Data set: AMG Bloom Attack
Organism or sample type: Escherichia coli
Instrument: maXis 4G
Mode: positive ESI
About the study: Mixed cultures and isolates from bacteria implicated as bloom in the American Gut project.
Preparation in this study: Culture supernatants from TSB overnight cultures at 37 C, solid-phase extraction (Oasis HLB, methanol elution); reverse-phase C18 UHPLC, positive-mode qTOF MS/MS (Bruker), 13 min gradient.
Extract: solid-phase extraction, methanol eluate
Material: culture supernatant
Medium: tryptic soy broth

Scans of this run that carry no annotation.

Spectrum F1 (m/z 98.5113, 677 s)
Dominant (over 20%): [96.008	87.003]
Intermediate (5 to 20%): [77.999	89.009	82.996]

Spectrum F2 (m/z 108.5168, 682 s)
Dominant (over 20%): [96.009	87.004]
Intermediate (5 to 20%): [105.013	86.004	77.997]

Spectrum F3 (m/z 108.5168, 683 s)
Dominant (over 20%): [87.003	96.008]
Intermediate (5 to 20%): [105.013	86.005	77.997]
Minor (up to 5%): [96.104	87.031]

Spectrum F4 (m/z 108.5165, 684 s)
Dominant (over 20%): [87.003	96.009]
Intermediate (5 to 20%): [105.014	78.001	86.006	98.014	95.011	106.015	97.009	86.952]
Minor (up to 5%): [88.015	99.010	97.028]

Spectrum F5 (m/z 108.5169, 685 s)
Dominant (over 20%): [87.004	96.009]
Intermediate (5 to 20%): [86.004	97.012	104.016]

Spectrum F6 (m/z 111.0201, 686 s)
Dominant (over 20%): [87.003	96.009	97.008]
Intermediate (5 to 20%): [106.015	105.013	98.006	77.999	88.004	89.002	107.012]
Minor (up to 5%): [99.015	99.946	108.009]

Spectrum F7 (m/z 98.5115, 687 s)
Dominant (over 20%): [96.009	87.004]
Intermediate (5 to 20%): [77.999	86.005]
Minor (up to 5%): [97.005]

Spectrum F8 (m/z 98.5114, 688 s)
Dominant (over 20%): [96.008	87.005]
Intermediate (5 to 20%): [97.008	90.947]
Minor (up to 5%): [74.939]

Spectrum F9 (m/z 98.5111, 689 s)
Dominant (over 20%): [96.009]
Intermediate (5 to 20%): [87.002	77.998	86.005	74.942	86.991	90.945	88.002]

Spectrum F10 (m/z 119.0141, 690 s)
Dominant (over 20%): [109.030	113.964	84.012	112.976	89.951	96.007	99.924	96.942	114.958	106.013	87.003]

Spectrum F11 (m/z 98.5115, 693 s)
Dominant (over 20%): [87.002	96.008]
Intermediate (5 to 20%): [97.011	88.006	96.092	91.927	88.951]
Minor (up to 5%): [96.065]

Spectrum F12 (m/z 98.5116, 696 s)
Dominant (over 20%): [96.008	87.003]
Intermediate (5 to 20%): [88.004	96.991	77.999	85.995]
Minor (up to 5%): [90.948]

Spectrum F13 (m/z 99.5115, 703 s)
Dominant (over 20%): [97.008	96.009	87.003]
Intermediate (5 to 20%): [98.008	88.001]

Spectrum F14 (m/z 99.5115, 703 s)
Dominant (over 20%): [97.010	96.010	87.004]
Intermediate (5 to 20%): [90.947]

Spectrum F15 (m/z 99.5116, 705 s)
Dominant (over 20%): [97.009	96.009]
Intermediate (5 to 20%): [88.003	78.999	98.006]

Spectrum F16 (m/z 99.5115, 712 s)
Dominant (over 20%): [97.012	88.003]
Intermediate (5 to 20%): [96.007	98.007	74.940	91.008]

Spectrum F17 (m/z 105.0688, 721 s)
Dominant (over 20%): [105.069]
Intermediate (5 to 20%): [79.056]

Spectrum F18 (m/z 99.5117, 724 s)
Dominant (over 20%): [97.009	88.005	98.005]
Intermediate (5 to 20%): [79.000	87.002]

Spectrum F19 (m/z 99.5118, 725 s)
Dominant (over 20%): [97.009	88.003]
Intermediate (5 to 20%): [78.997	98.008]

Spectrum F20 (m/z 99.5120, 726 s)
Dominant (over 20%): [97.009	88.005]
Intermediate (5 to 20%): [98.009	87.006	78.999	97.091	97.029]
Minor (up to 5%): [89.010]

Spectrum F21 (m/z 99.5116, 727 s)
Dominant (over 20%): [97.008	88.004]
Intermediate (5 to 20%): [98.008	87.003]
Minor (up to 5%): [78.992	97.042]

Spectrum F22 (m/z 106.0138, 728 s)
Dominant (over 20%): [88.504	88.038]

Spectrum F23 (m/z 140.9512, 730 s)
Dominant (over 20%): [140.952]
Intermediate (5 to 20%): [92.948	133.924	118.967	136.955	82.025	113.019	118.941	117.932	116.976	119.948	112.965]

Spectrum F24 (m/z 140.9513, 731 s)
Dominant (over 20%): [140.951]
Intermediate (5 to 20%): [116.971	111.951	96.974	120.955	82.040	100.977	133.966]
Minor (up to 5%): [74.953	131.970	115.969	102.957	106.935]

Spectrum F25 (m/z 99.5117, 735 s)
Dominant (over 20%): [97.010	88.004	87.003]
Intermediate (5 to 20%): [89.001	97.046	98.008	87.061	77.988]

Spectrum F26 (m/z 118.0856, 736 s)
Dominant (over 20%): [118.084]
Intermediate (5 to 20%): [104.941	94.938	76.931	100.076	102.958	94.919	112.955	115.962]
Minor (up to 5%): [92.940	95.103	103.953]

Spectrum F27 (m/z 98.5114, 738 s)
Dominant (over 20%): [96.009	87.004	97.008	88.003	78.001]
Intermediate (5 to 20%): [86.006	86.985	88.024	82.994	90.934	92.946]

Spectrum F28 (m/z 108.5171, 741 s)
Dominant (over 20%): [96.008	87.002]
Intermediate (5 to 20%): [97.001	106.015	104.008	90.885	97.949	98.011]

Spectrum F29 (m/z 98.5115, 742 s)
Dominant (over 20%): [96.008	87.005]
Intermediate (5 to 20%): [97.010	88.002]

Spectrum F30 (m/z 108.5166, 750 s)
Dominant (over 20%): [87.002	96.009]
Intermediate (5 to 20%): [105.012	106.035	95.006	97.990	86.007	98.013	95.026	97.006	88.024	101.970	99.013]

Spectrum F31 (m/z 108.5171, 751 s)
Dominant (over 20%): [87.003	96.009]
Intermediate (5 to 20%): [77.997	98.020	96.944	106.035	99.947]
Minor (up to 5%): [97.029	95.011	105.012]

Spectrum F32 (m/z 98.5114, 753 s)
Dominant (over 20%): [87.003	96.009	95.009]
Intermediate (5 to 20%): [97.011	77.994	90.947	96.103	79.019]
Minor (up to 5%): [88.954	90.933]

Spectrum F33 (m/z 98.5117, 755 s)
Dominant (over 20%): [96.008	87.004]
Intermediate (5 to 20%): [95.010	90.948]

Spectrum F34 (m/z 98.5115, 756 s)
Dominant (over 20%): [96.008	87.004]
Intermediate (5 to 20%): [90.947]
Minor (up to 5%): [77.996]

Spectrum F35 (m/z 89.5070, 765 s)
Dominant (over 20%): [87.004]
Intermediate (5 to 20%): [77.999	86.006]

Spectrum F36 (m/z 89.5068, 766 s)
Dominant (over 20%): [87.004]

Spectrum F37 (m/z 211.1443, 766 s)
Dominant (over 20%): [211.141]
Intermediate (5 to 20%): [86.095	143.999	168.947	84.960	98.061	131.938	166.957	186.086	202.936	187.959	159.968	149.924	167.068]

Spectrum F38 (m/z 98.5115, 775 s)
Dominant (over 20%): [87.004	96.008]
Intermediate (5 to 20%): [77.998	97.009]
Minor (up to 5%): [90.948	86.007]

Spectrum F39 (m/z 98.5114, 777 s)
Dominant (over 20%): [96.009	87.003]
Intermediate (5 to 20%): [77.997]
Minor (up to 5%): [88.022	86.006	94.995	89.004]

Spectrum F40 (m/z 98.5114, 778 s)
Dominant (over 20%): [96.009	87.004]
Minor (up to 5%): [77.999]

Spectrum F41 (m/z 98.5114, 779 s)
Dominant (over 20%): [87.004	96.008]
Intermediate (5 to 20%): [90.948	95.092	86.001	80.047]

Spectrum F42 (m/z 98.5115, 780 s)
Dominant (over 20%): [87.004	96.009]
Intermediate (5 to 20%): [82.996	86.007]

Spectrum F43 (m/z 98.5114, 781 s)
Dominant (over 20%): [87.003	96.009]
Intermediate (5 to 20%): [78.000	86.970	90.947	97.011]
Minor (up to 5%): [93.959]
